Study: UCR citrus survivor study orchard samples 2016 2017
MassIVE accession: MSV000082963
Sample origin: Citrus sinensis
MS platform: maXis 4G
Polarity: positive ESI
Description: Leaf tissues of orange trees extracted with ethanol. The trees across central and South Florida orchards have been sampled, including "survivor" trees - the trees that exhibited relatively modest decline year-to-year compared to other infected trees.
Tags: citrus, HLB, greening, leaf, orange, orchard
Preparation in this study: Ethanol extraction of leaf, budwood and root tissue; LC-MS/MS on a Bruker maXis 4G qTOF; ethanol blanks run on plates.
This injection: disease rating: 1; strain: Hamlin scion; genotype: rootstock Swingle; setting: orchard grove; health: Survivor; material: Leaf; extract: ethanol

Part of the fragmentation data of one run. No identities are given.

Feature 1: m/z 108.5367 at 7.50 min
86.0091: 55; 87.0043: 79; 88.0263: 50; 95.0122: 76; 96.0077: 21; 105.0135: 100

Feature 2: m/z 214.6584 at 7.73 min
84.9565: 33; 131.0025: 38; 132.8901: 53; 143.9972: 24; 161.0386: 79; 162.0100: 100; 166.0466: 41; 179.1046: 57; 193.0596: 64; 193.1252: 53; 194.1076: 40; 200.9482: 52; 209.0281: 38; 209.1125: 43; 209.9743: 31; 212.9567: 50; 213.1064: 59

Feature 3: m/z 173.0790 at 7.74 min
115.9580: 7; 118.9659: 9; 132.0070: 14; 147.0327: 10; 149.9475: 16; 150.0153: 100; 151.9400: 9; 167.0186: 14; 173.0775: 20

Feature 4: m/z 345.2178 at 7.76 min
109.1014: 5; 120.9675: 38; 123.0456: 5; 154.9395: 5; 163.0761: 4; 172.9463: 5; 184.8724: 4; 192.0605: 4; 217.1071: 8; 233.0917: 32; 233.1317: 6; 250.7347: 5; 251.1026: 8; 253.0041: 8; 265.1425: 4; 285.2622: 6; 286.9208: 4; 303.1095: 4; 303.1556: 5; 329.2819: 4; 343.2756: 4; 345.2209: 100

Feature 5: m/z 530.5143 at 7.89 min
159.0680: 46; 179.1492: 58; 303.9939: 48; 321.3757: 44; 335.1208: 48; 371.0185: 46; 388.8918: 46; 407.9036: 46; 413.1738: 88; 422.8314: 62; 426.8369: 48; 444.8051: 58; 449.5291: 77; 463.7945: 46; 464.0197: 56; 467.8476: 54; 470.3517: 63; 480.0362: 87; 492.8182: 63; 503.4652: 63; 504.8565: 100; 528.1589: 46

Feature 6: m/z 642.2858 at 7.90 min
80.9494: 3; 224.9312: 3; 225.0152: 3; 234.1949: 3; 247.9281: 4; 387.4719: 4; 388.8981: 3; 447.8007: 4; 467.1855: 3; 490.1854: 3; 498.8206: 3; 502.7718: 3; 528.2152: 12; 529.2229: 10; 529.6364: 3; 534.5135: 3; 539.1546: 3; 542.1492: 3; 561.3979: 4; 568.2391: 3; 629.8278: 3; 642.2894: 100

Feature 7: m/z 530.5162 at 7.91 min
107.0865: 70; 222.0887: 77; 301.0987: 60; 320.8878: 58; 353.0701: 65; 360.8781: 58; 362.8470: 72; 370.8658: 65; 389.8838: 77; 432.8575: 100; 436.3484: 58; 444.8204: 60; 454.9982: 63; 487.7736: 58; 495.4100: 58; 496.5197: 70; 506.8430: 58; 507.0699: 60; 510.2102: 58; 521.8179: 60; 527.2051: 58; 528.5192: 86

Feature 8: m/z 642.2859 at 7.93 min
115.1000: 10; 236.9818: 7; 302.9063: 6; 317.2402: 6; 348.1775: 8; 417.4459: 10; 429.3430: 6; 437.1724: 8; 437.3398: 7; 448.3165: 6; 472.7974: 6; 498.6668: 7; 518.2870: 7; 528.2147: 10; 529.2201: 11; 537.2286: 7; 541.2282: 6; 542.2271: 17; 568.2244: 6; 581.2811: 7; 640.2732: 12; 642.2863: 100

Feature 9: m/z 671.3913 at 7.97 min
327.1610: 7; 345.2413: 12; 349.1421: 100; 350.1456: 11

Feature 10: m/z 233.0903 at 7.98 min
108.9543: 13; 135.8459: 14; 164.0311: 16; 174.0238: 14; 185.0585: 17; 195.0475: 21; 198.0501: 14; 210.0742: 100; 215.9834: 16; 219.0768: 86; 220.0369: 14; 220.0677: 15; 221.0686: 16; 221.8044: 23; 222.0838: 54; 223.0854: 16; 226.0501: 13; 227.9415: 16; 228.0817: 27; 229.9903: 22; 231.0882: 63; 233.0916: 23

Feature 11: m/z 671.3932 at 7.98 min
327.1610: 11; 345.2410: 8; 349.1425: 100; 350.1457: 11; 509.2119: 5

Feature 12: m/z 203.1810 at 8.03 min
79.0533: 1; 81.0701: 3; 95.0852: 9; 97.1019: 1; 105.0702: 1; 107.0836: 1; 117.0762: 1; 119.0845: 4; 123.1170: 1; 133.1023: 11; 134.1073: 1; 135.1180: 1; 147.1166: 13; 156.0703: 1; 161.1340: 6; 162.1392: 1; 168.0544: 1; 175.1469: 4; 177.0447: 1; 178.9971: 1; 200.0467: 1; 203.1813: 100

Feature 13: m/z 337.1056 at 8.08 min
81.0709: 9; 197.0622: 10; 212.0666: 9; 213.0557: 7; 231.9563: 8; 238.9876: 7; 239.9309: 8; 256.9440: 11; 261.1265: 8; 269.9238: 10; 279.2313: 8; 296.9183: 8; 307.0991: 9; 308.9044: 12; 315.1031: 19; 316.0983: 20; 317.0769: 8; 319.1596: 10; 319.2871: 8; 334.2140: 14; 335.1964: 11; 337.1071: 100

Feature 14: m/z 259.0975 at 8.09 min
119.0513: 4; 141.0686: 4; 198.9310: 4; 201.0539: 5; 206.1751: 4; 213.0987: 4; 215.0370: 5; 226.9548: 5; 227.0453: 5; 227.0738: 4; 228.0731: 6; 229.0532: 25; 231.0801: 4; 234.9395: 16; 236.9480: 8; 239.9340: 4; 243.0746: 5; 243.1918: 4; 243.9012: 5; 244.0703: 9; 252.9489: 21; 259.1003: 100

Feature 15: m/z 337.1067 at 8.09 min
81.0702: 9; 102.9714: 6; 180.9809: 9; 189.0098: 8; 255.0530: 8; 273.0822: 7; 276.9337: 6; 277.1794: 7; 283.0770: 8; 283.8924: 6; 286.9607: 6; 294.9229: 7; 301.1000: 8; 302.0714: 11; 304.1015: 7; 308.8947: 7; 312.9463: 11; 314.9223: 12; 315.1160: 10; 319.0440: 6; 321.1301: 6; 337.1065: 100

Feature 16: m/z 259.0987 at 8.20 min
172.0773: 5; 180.0632: 6; 189.0573: 5; 198.9175: 5; 200.9437: 7; 203.0738: 6; 207.0177: 5; 212.9239: 5; 215.0720: 9; 217.0539: 17; 229.0470: 18; 230.9321: 7; 231.0631: 5; 234.9411: 18; 240.2831: 8; 244.0760: 5; 252.9045: 8; 252.9530: 26; 253.9491: 8; 254.9582: 7; 255.9631: 7; 259.0995: 100

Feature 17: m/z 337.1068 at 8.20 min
123.1180: 7; 130.9878: 8; 149.0275: 9; 187.1668: 9; 226.9289: 6; 239.0918: 7; 248.9426: 7; 257.0905: 11; 268.0629: 7; 272.8838: 7; 274.2563: 7; 289.9449: 6; 292.0803: 6; 308.9151: 6; 311.9949: 9; 314.8607: 6; 321.9685: 10; 325.1755: 10; 328.9241: 9; 330.9078: 7; 335.2625: 7; 337.1056: 100

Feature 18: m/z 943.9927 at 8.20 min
101.0697: 7; 259.0964: 14; 267.0066: 9; 468.0920: 9; 485.2143: 6; 485.3197: 6; 596.2134: 6; 600.6532: 9; 631.7603: 7; 647.4013: 7; 699.8113: 10; 700.7590: 11; 723.1782: 7; 742.7062: 6; 751.2112: 6; 765.5997: 6; 826.1119: 8; 830.0224: 7; 858.6411: 8; 868.9466: 7; 899.3845: 8; 943.9968: 100

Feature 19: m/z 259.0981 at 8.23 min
97.0992: 4; 110.1078: 5; 155.0890: 4; 186.1043: 4; 189.0545: 9; 190.0550: 4; 194.9749: 6; 196.1136: 5; 201.0542: 7; 205.0520: 9; 216.0844: 4; 216.9332: 7; 218.9405: 4; 221.1010: 6; 222.9888: 5; 227.0690: 23; 229.0564: 12; 234.9378: 5; 245.0804: 4; 252.9454: 17; 254.9484: 5; 259.0996: 100

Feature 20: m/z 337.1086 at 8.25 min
111.1175: 8; 121.0602: 7; 165.0580: 8; 205.1224: 9; 212.9264: 8; 213.1680: 7; 229.0886: 8; 234.1480: 6; 242.9055: 9; 258.9117: 7; 271.0845: 9; 289.0988: 7; 292.0704: 7; 294.9072: 12; 295.2584: 8; 301.7134: 10; 301.9950: 8; 303.0138: 11; 309.0201: 13; 330.3808: 12; 335.1544: 8; 337.1041: 100

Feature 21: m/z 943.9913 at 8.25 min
157.0432: 10; 232.0105: 9; 338.8978: 9; 376.9055: 9; 475.7795: 9; 535.7659: 9; 593.7266: 11; 634.7910: 9; 639.2478: 9; 640.2526: 8; 664.1651: 9; 674.7576: 11; 684.6736: 10; 685.6711: 11; 728.5582: 9; 741.0975: 11; 757.9197: 19; 761.6876: 9; 804.6477: 8; 832.4327: 8; 875.9592: 10; 943.9923: 100

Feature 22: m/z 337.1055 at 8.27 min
132.9855: 14; 137.0991: 13; 140.9895: 11; 207.9396: 11; 254.8833: 11; 272.9561: 15; 287.8852: 9; 292.1934: 10; 294.0531: 10; 294.1099: 10; 300.9010: 11; 301.9278: 14; 307.7020: 14; 310.1021: 10; 324.1133: 13; 330.9164: 10; 332.9032: 14; 334.6744: 11; 335.1181: 11; 335.2214: 13; 335.3849: 17; 337.1089: 100

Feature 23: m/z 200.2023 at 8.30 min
82.0267: 13; 84.0826: 10; 84.9597: 6; 117.9550: 7; 135.9672: 13; 151.0191: 6; 152.9345: 8; 165.0827: 10; 174.9704: 19; 175.9706: 6; 177.9720: 7; 178.0033: 8; 178.1139: 10; 182.9622: 8; 183.9819: 7; 185.0543: 13; 185.1187: 11; 185.9764: 12; 187.1187: 7; 189.9585: 9; 194.9830: 11; 200.2029: 100

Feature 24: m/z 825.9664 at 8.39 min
314.9313: 10; 335.2551: 11; 432.0396: 11; 471.9131: 12; 516.7858: 12; 520.7713: 11; 532.2213: 11; 545.1594: 11; 583.9597: 13; 629.7644: 13; 640.2227: 10; 654.2563: 10; 655.0284: 11; 655.2257: 14; 690.8046: 15; 691.7728: 11; 691.9658: 11; 756.9878: 14; 762.6551: 12; 814.7637: 21; 822.5658: 12; 825.9669: 100

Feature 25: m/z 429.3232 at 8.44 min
149.1332: 7; 159.1164: 9; 169.1046: 7; 211.0761: 8; 245.8802: 8; 272.9023: 9; 292.0676: 8; 310.1651: 8; 320.8842: 8; 341.0851: 7; 348.8468: 7; 362.9285: 7; 370.3701: 7; 375.9294: 8; 383.8187: 10; 383.8462: 9; 387.1398: 9; 400.0359: 7; 401.9567: 8; 409.1123: 7; 427.3279: 9; 429.3185: 100

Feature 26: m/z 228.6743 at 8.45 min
83.0852: 4; 109.9452: 8; 114.9712: 5; 139.9721: 8; 154.1143: 19; 155.1190: 5; 159.0328: 4; 170.0747: 8; 171.0998: 13; 175.0364: 12; 181.9501: 8; 185.1177: 19; 192.9479: 5; 201.0935: 4; 206.9962: 4; 207.1443: 100; 208.0954: 5; 213.0594: 9; 214.0640: 7; 214.1568: 8; 215.1652: 8; 227.1564: 6

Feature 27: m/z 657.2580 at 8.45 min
439.1416: 8; 440.1480: 9; 441.1916: 12; 454.1642: 5; 467.1728: 7; 468.1795: 12; 469.1958: 9; 481.1604: 6; 495.1696: 7; 496.1710: 8; 499.1781: 5; 500.1697: 4; 542.2158: 4; 569.2394: 17; 597.2370: 61; 598.2373: 41; 599.2434: 17; 600.2363: 4; 602.2581: 4; 629.2635: 4; 630.2706: 5; 657.2568: 100

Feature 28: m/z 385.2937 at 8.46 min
140.0757: 7; 155.0122: 8; 191.0323: 7; 224.9399: 9; 250.9713: 7; 266.9593: 10; 268.9626: 9; 287.0778: 9; 299.8997: 13; 302.0777: 14; 310.0940: 8; 318.3838: 7; 322.0890: 7; 331.0848: 11; 339.2122: 6; 345.1007: 9; 345.2379: 6; 350.9301: 8; 365.3918: 8; 366.1087: 11; 368.1925: 11; 385.2945: 100

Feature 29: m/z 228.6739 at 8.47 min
140.0931: 6; 140.9952: 6; 142.0609: 7; 149.0746: 7; 154.1125: 35; 155.1190: 6; 163.9443: 8; 170.0191: 5; 171.0945: 13; 173.1170: 6; 175.0358: 8; 186.9890: 6; 193.1248: 23; 199.0312: 8; 205.8219: 8; 207.1432: 100; 208.1441: 9; 209.1167: 6; 213.0552: 5; 213.8858: 6; 214.1576: 15; 222.1183: 6

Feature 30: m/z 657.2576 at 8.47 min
426.1713: 5; 439.1478: 7; 441.1915: 12; 454.1511: 7; 467.1716: 12; 468.1805: 7; 469.1858: 12; 470.1813: 13; 481.1536: 8; 496.1790: 10; 497.1898: 7; 528.2392: 5; 569.2371: 25; 570.2449: 10; 571.2452: 6; 597.2371: 87; 598.1993: 9; 598.2396: 48; 599.2342: 14; 600.2397: 5; 629.2559: 5; 657.2556: 100

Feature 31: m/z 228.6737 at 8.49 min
116.8941: 4; 154.1134: 43; 155.0899: 5; 160.0832: 6; 171.0991: 8; 175.0390: 14; 176.0472: 8; 177.1680: 4; 180.0838: 6; 185.1173: 5; 193.1289: 55; 196.1060: 5; 199.9906: 5; 200.1381: 5; 207.1423: 100; 214.1542: 10

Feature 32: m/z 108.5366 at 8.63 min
77.9967: 38; 87.0043: 71; 96.0105: 100; 106.0375: 79

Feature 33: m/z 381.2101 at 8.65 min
105.0472: 36; 107.0842: 100; 135.1285: 62; 136.1191: 34; 187.0580: 38; 199.1273: 38; 217.0465: 70; 221.0007: 30; 259.0965: 87; 269.0846: 66; 283.0948: 58; 293.8661: 34; 300.9041: 34; 307.8722: 34; 313.1512: 58; 323.9661: 34; 325.1497: 40; 328.8854: 37; 331.1096: 40; 334.8772: 62; 339.1562: 45; 378.8796: 33

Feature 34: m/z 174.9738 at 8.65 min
115.0651: 13; 138.9424: 11; 151.9390: 5; 152.9547: 8; 156.1429: 11; 157.9470: 13; 167.0240: 7; 170.9644: 11; 174.9736: 100

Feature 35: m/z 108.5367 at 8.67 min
96.0075: 100; 98.0136: 42; 100.0576: 27

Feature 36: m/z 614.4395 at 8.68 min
119.0827: 4; 123.0871: 11; 133.0959: 6; 159.1219: 8; 189.1081: 4; 201.1702: 7; 202.1303: 5; 215.1496: 6; 245.1485: 5; 313.2498: 5; 318.8059: 5; 361.3740: 4; 464.6509: 5; 471.3431: 6; 494.7924: 5; 497.3837: 5; 511.3032: 8; 513.3801: 7; 515.2831: 5; 563.8285: 5; 603.5275: 5; 614.4446: 100

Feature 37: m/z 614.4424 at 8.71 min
83.0486: 9; 85.1007: 7; 87.0423: 8; 119.0883: 13; 149.1316: 8; 162.1323: 8; 173.1304: 8; 175.1511: 8; 181.0729: 7; 187.1514: 9; 211.1527: 8; 213.0632: 9; 239.1560: 8; 247.0287: 8; 281.1925: 8; 295.2348: 12; 347.9265: 8; 422.3284: 9; 435.3405: 10; 513.9590: 8; 538.3885: 8; 614.4482: 100

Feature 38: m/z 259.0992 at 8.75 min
178.0993: 7; 183.0653: 6; 190.9586: 5; 198.9187: 7; 205.0505: 17; 215.2353: 10; 222.9907: 6; 227.0497: 5; 227.0791: 10; 228.0587: 6; 229.0515: 11; 230.9303: 6; 231.0686: 12; 234.9504: 6; 235.9448: 7; 236.9502: 7; 241.7509: 9; 242.0180: 6; 244.0713: 6; 252.9503: 16; 254.9543: 10; 259.0974: 100

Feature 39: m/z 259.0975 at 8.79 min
123.0983: 10; 192.0079: 8; 201.0540: 9; 203.0201: 10; 204.0642: 12; 205.0530: 16; 213.0518: 9; 216.0822: 8; 216.9289: 7; 217.9331: 9; 224.1341: 7; 226.0635: 7; 227.9628: 8; 229.0511: 21; 230.0522: 13; 234.9433: 8; 236.9519: 9; 243.9960: 8; 249.1060: 8; 252.9551: 16; 254.9469: 13; 259.0997: 100

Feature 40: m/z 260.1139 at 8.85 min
151.1531: 24; 185.0978: 23; 189.0589: 34; 199.0677: 25; 202.0601: 33; 215.1162: 26; 217.0523: 41; 217.0846: 22; 219.0296: 23; 225.1552: 27; 227.0726: 59; 228.0932: 62; 229.0522: 100; 236.9503: 34; 237.0966: 38; 244.0735: 29; 247.0652: 34; 249.1091: 70; 249.2798: 42; 253.9469: 35; 257.1270: 27; 258.1148: 49

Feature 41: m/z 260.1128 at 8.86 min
129.9954: 26; 175.0883: 29; 189.0558: 45; 193.0508: 30; 194.0018: 23; 195.0475: 24; 201.0075: 23; 201.0544: 33; 203.0617: 29; 205.0504: 27; 206.1262: 27; 209.0610: 36; 209.0849: 23; 222.0746: 25; 228.0911: 100; 229.0551: 68; 230.0555: 30; 237.1054: 29; 246.1082: 45; 249.1135: 25; 253.9513: 33; 258.1074: 29

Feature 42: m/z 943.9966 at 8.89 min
230.9719: 10; 253.2260: 11; 302.1062: 10; 377.4129: 9; 390.1573: 10; 415.8701: 10; 445.0491: 10; 519.2695: 10; 519.3288: 11; 557.1948: 11; 603.1926: 17; 607.2548: 21; 629.2420: 10; 671.7897: 11; 672.7017: 11; 705.1719: 13; 722.5329: 10; 745.8905: 10; 789.0104: 9; 806.9775: 10; 870.9430: 11; 943.9917: 100

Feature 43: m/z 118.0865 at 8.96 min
116.9729: 11; 117.9575: 12; 117.9762: 8; 118.0863: 100

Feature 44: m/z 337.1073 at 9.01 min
128.0634: 10; 133.9654: 12; 153.0914: 10; 196.1757: 12; 203.1453: 13; 214.0457: 11; 217.0936: 9; 237.9100: 15; 267.0494: 11; 267.8965: 17; 292.9006: 21; 294.1050: 20; 296.9001: 17; 303.1841: 10; 309.8983: 13; 312.6774: 11; 320.8798: 6; 321.3778: 17; 325.1232: 12; 335.1403: 10; 335.1978: 17; 337.1064: 100

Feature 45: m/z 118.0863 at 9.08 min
96.9987: 6; 118.0859: 100

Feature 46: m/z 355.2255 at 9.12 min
77.0048: 9; 80.9510: 14; 109.1020: 10; 177.1672: 10; 188.1030: 10; 210.9515: 10; 258.1857: 8; 264.0016: 8; 266.9462: 12; 269.0781: 12; 273.0658: 10; 275.0968: 12; 300.0961: 10; 311.3512: 12; 318.1893: 9; 324.0659: 9; 331.0611: 9; 331.8857: 9; 332.2955: 10; 336.1447: 11; 347.0644: 9; 355.2275: 100

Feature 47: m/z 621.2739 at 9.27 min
147.9844: 6; 280.9994: 7; 381.2122: 11; 419.4184: 8; 433.2039: 12; 447.2201: 7; 460.2797: 8; 468.8214: 7; 506.2310: 7; 519.0144: 7; 519.2456: 7; 521.2495: 10; 536.9682: 7; 538.3260: 7; 547.2364: 22; 548.2451: 8; 561.2757: 8; 573.6177: 8; 577.2305: 7; 593.2864: 19; 594.2862: 7; 621.2723: 100

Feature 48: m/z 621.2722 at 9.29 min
86.1031: 11; 123.1126: 10; 219.0140: 11; 242.2926: 15; 289.9388: 14; 330.1297: 12; 365.1901: 12; 370.0927: 13; 374.7794: 10; 377.2755: 10; 417.9568: 10; 431.2502: 11; 446.2133: 11; 447.3484: 11; 451.5276: 13; 522.2626: 17; 549.0591: 12; 549.2563: 13; 553.3123: 15; 562.1135: 12; 601.2538: 10; 621.2681: 100

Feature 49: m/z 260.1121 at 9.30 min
92.0310: 44; 143.0042: 48; 164.1848: 44; 184.9986: 40; 189.0622: 79; 200.0829: 43; 201.0538: 41; 204.0666: 46; 205.0580: 54; 213.0505: 56; 215.0739: 78; 215.1190: 57; 217.0980: 51; 227.0792: 81; 229.0508: 67; 230.0489: 84; 232.1242: 49; 236.9331: 46; 248.9348: 43; 251.1411: 100; 254.9532: 52; 258.2812: 49

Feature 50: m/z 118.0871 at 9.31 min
104.0368: 6; 118.0873: 100

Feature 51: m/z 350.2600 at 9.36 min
82.0726: 5; 85.0995: 6; 98.1055: 6; 109.0999: 6; 112.0287: 12; 131.0040: 7; 139.1453: 5; 149.0062: 11; 151.0812: 6; 223.0472: 9; 239.2363: 22; 262.9399: 7; 291.0769: 6; 299.9041: 6; 313.2038: 15; 313.2744: 11; 321.0854: 7; 322.8515: 5; 327.9176: 5; 328.6804: 5; 331.2185: 28; 350.2614: 100

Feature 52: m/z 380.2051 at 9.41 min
85.0324: 9; 149.0283: 8; 173.0960: 8; 179.0373: 9; 185.0484: 8; 193.0965: 7; 197.0205: 8; 199.0662: 11; 207.0616: 11; 221.1151: 8; 241.0535: 7; 271.1093: 16; 272.8817: 7; 282.9604: 10; 299.1170: 44; 313.1466: 40; 314.1572: 12; 320.1953: 8; 335.1908: 7; 344.2031: 9; 350.8665: 8; 380.2066: 100

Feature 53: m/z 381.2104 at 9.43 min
99.0464: 10; 107.0894: 8; 127.0395: 12; 173.1361: 10; 185.0544: 7; 217.0838: 12; 223.1515: 7; 242.0636: 10; 254.9297: 7; 257.0807: 43; 258.0918: 9; 261.2249: 8; 275.1136: 7; 281.1054: 29; 299.1149: 81; 313.1450: 100; 314.1606: 19; 335.1900: 15; 350.8975: 10; 357.2706: 8; 359.8674: 8; 368.8766: 10

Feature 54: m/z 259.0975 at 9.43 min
126.9259: 17; 131.0507: 12; 149.0135: 16; 201.0555: 9; 202.0201: 9; 203.0364: 9; 205.0520: 19; 207.1315: 22; 217.9290: 16; 223.1620: 11; 227.0560: 11; 227.0782: 20; 229.0524: 48; 230.0596: 10; 230.9347: 34; 232.0821: 12; 234.9407: 30; 239.1442: 13; 240.2730: 14; 242.1494: 10; 252.9552: 29; 259.1001: 100

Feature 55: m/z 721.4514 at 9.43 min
109.1029: 8; 189.1286: 8; 203.1821: 7; 207.1361: 25; 259.2433: 8; 261.2223: 14; 281.1720: 41; 335.2642: 46; 336.2016: 7; 336.2628: 18; 337.1078: 8; 380.2888: 7; 399.8238: 7; 501.3326: 7; 503.3591: 8; 541.3903: 100; 542.3920: 27; 559.4030: 17; 560.4059: 18; 561.4017: 8; 601.7429: 6; 651.3931: 7

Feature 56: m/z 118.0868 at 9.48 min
94.9439: 5; 118.0871: 100

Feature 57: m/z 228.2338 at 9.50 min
83.0884: 5; 128.0574: 3; 142.9672: 4; 146.9811: 6; 158.9623: 3; 159.0439: 5; 161.9712: 3; 163.9435: 2; 163.9671: 2; 167.0797: 3; 170.0565: 3; 175.0410: 14; 179.9917: 5; 180.9879: 4; 181.9710: 2; 183.1258: 2; 186.9503: 2; 187.0458: 3; 204.1421: 4; 204.9695: 2; 213.0598: 6; 228.2345: 100

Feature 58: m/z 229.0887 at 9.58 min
131.0466: 11; 150.9358: 7; 158.0017: 7; 158.0705: 9; 173.0250: 5; 173.9358: 10; 175.0428: 9; 181.9732: 12; 186.9571: 19; 188.9768: 4; 189.0639: 11; 201.0528: 7; 204.9698: 11; 205.9560: 9; 213.0622: 15; 214.0589: 16; 215.0649: 9; 229.0856: 100

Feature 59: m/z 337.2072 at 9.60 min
169.0114: 9; 176.9820: 11; 209.0130: 9; 215.8920: 12; 223.9749: 12; 233.9478: 11; 241.0757: 13; 249.0018: 9; 251.8429: 11; 272.8968: 12; 277.0719: 12; 278.0737: 12; 282.9209: 17; 288.9012: 10; 295.1532: 12; 300.2025: 11; 304.9258: 14; 310.8519: 18; 315.1076: 100; 319.2551: 12; 335.2167: 9; 337.2047: 23

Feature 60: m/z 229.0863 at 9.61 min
119.9925: 8; 129.0761: 5; 147.9535: 8; 154.0771: 6; 160.0509: 4; 163.9444: 6; 172.9410: 7; 175.0405: 9; 176.0455: 6; 181.9504: 5; 186.8880: 8; 187.0424: 18; 193.9648: 7; 194.8629: 4; 197.9464: 6; 202.0620: 4; 213.0567: 10; 216.1516: 3; 219.0182: 4; 229.0884: 100

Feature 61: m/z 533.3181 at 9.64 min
218.0974: 7; 234.1257: 14; 235.1331: 9; 236.1471: 8; 250.1598: 100; 251.1639: 14; 286.1558: 4; 436.9781: 5; 533.3214: 7

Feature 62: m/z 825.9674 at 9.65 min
236.2648: 11; 259.9063: 9; 269.2265: 9; 289.2133: 9; 333.0571: 10; 449.9117: 10; 470.7207: 9; 532.7693: 8; 581.9241: 9; 595.7197: 8; 598.8879: 8; 599.7889: 10; 605.2924: 8; 609.4489: 8; 618.3369: 12; 623.7476: 8; 664.7430: 10; 666.6774: 11; 693.9330: 10; 773.9662: 10; 777.4092: 9; 825.9631: 100

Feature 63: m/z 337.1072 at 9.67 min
82.9438: 13; 83.0213: 8; 137.1351: 12; 139.9887: 9; 147.1150: 9; 239.0019: 8; 249.8908: 13; 251.9029: 9; 255.0260: 18; 269.1419: 11; 270.9586: 14; 278.8745: 14; 289.2525: 8; 302.8730: 12; 308.9233: 16; 314.9489: 9; 317.2463: 13; 322.1938: 10; 331.2106: 9; 335.2603: 17; 335.3035: 13; 337.1036: 100
